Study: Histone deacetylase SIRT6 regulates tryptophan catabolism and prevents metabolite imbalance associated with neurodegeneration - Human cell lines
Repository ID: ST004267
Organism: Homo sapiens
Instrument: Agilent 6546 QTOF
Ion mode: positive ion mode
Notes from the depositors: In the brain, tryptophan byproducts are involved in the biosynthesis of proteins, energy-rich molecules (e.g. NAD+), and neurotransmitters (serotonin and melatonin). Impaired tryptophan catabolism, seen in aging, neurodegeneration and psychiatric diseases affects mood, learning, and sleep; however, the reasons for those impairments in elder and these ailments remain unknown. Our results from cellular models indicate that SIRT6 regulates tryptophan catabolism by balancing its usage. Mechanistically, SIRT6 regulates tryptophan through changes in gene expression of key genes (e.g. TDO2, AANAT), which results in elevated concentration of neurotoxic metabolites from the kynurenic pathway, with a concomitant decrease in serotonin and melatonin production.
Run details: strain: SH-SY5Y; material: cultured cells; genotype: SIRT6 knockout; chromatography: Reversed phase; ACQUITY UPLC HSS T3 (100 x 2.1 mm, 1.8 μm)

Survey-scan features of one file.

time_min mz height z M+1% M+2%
2.46 536.026 3.0e4 - - -
2.46 713.990 2.9e4 1 41 -
2.46 147.113 2.8e4 - - -
2.46 856.048 2.1e4 - - -
2.46 709.025 2.0e4 - - -
2.46 272.110 2.0e4 - - -
2.46 403.192 2.0e4 - - -
2.48 141.016 1.5e5 - - -
2.48 790.103 1.2e5 1 27 12
2.48 189.123 1.0e5 - - -
2.48 812.085 9.5e4 1 28 13
2.48 212.043 5.4e4 - - -
2.48 242.938 4.9e4 - - -
2.48 834.067 4.7e4 1 30 -
2.48 332.048 3.6e4 - - -
2.48 514.045 3.6e4 - - -
2.48 692.008 2.8e4 1 51 -
2.48 346.062 2.3e4 - - -
2.48 318.980 1.8e4 - - -
2.50 329.041 1.4e5 1 13 10
2.50 438.153 8.6e4 - - -
2.50 184.980 6.0e4 - - -
2.50 307.063 5.6e4 - - -
2.50 527.955 4.9e4 1 16 -
2.50 207.024 4.6e4 - - -
2.50 220.956 4.2e4 - - -
2.50 138.053 4.0e4 - - -
2.50 351.023 3.8e4 - - -
2.50 285.083 3.3e4 - - -
2.50 384.089 3.2e4 - - -
2.50 399.187 2.6e4 - - -
2.50 289.048 2.6e4 - - -
2.50 678.940 2.1e4 - - -
2.52 241.154 8.5e4 - - -
2.52 354.127 7.8e4 - - -
2.52 332.145 4.8e4 - - -
2.52 357.213 4.1e4 - - -
2.52 142.048 3.1e4 - - -
2.52 237.087 2.1e4 - - -
2.52 403.230 2.0e4 - - -
2.54 145.037 9.7e4 - - -
2.54 307.083 9.1e4 - - -
2.54 316.136 7.8e4 - - -
2.54 307.260 6.9e4 1 24 -
2.54 245.149 4.7e4 - - -
2.54 249.998 2.6e4 - - -
2.54 113.021 2.5e4 - - -
2.54 376.171 2.2e4 - - -
2.54 86.060 2.1e4 - - -
2.54 136.048 2.1e4 - - -
2.54 270.001 2.0e4 - - -
2.54 209.092 1.8e4 - - -
2.56 203.139 6.6e4 - - -
2.56 168.027 3.8e4 - - -
2.56 146.044 3.2e4 - - -
2.56 249.054 3.2e4 - - -
2.56 322.106 2.4e4 - - -
2.56 280.233 2.2e4 - - -
2.56 164.074 1.9e4 - - -
2.58 435.269 1.0e5 - - -
2.58 220.064 6.7e4 - - -
2.58 218.346 5.1e4 - - -
2.58 212.091 4.9e4 - - -
2.58 298.079 4.5e4 - - -
2.58 157.083 3.8e4 - - -
2.58 159.065 2.6e4 - - -
2.58 218.360 2.6e4 - - -
2.58 256.094 2.5e4 - - -
2.58 135.003 2.5e4 - - -
2.58 149.019 2.4e4 - - -
2.58 127.038 2.3e4 - - -
2.58 218.380 2.3e4 - - -
2.58 181.047 2.1e4 - - -
2.58 345.223 2.0e4 - - -
2.60 143.068 4.4e4 - - -
2.60 180.102 3.2e4 - - -
2.60 307.584 2.7e4 - - -
2.60 264.014 2.1e4 - - -
2.60 173.116 1.9e4 - - -
2.62 481.154 9.3e4 1 25 -
2.62 394.065 7.9e4 - - -
2.62 416.047 4.5e4 - - -
2.62 459.171 3.5e4 - - -
2.62 503.135 2.9e4 - - -
2.62 130.159 2.8e4 - - -
2.62 548.089 2.3e4 2 44 -
2.62 247.074 1.9e4 - - -
2.64 215.139 9.4e4 1 15 -
2.64 472.240 5.7e4 1 20 -
2.64 341.181 4.9e4 - - -
2.64 382.121 4.6e4 - - -
2.64 144.102 3.1e4 - - -
2.64 589.282 2.9e4 1 34 -
2.64 101.003 2.4e4 - - -
2.64 360.140 2.4e4 - - -
2.64 147.594 2.0e4 - - -
2.67 184.058 9.8e4 - - -
2.67 191.040 4.8e4 - - -
2.67 162.076 4.7e4 - - -
2.67 279.101 4.5e4 - - -
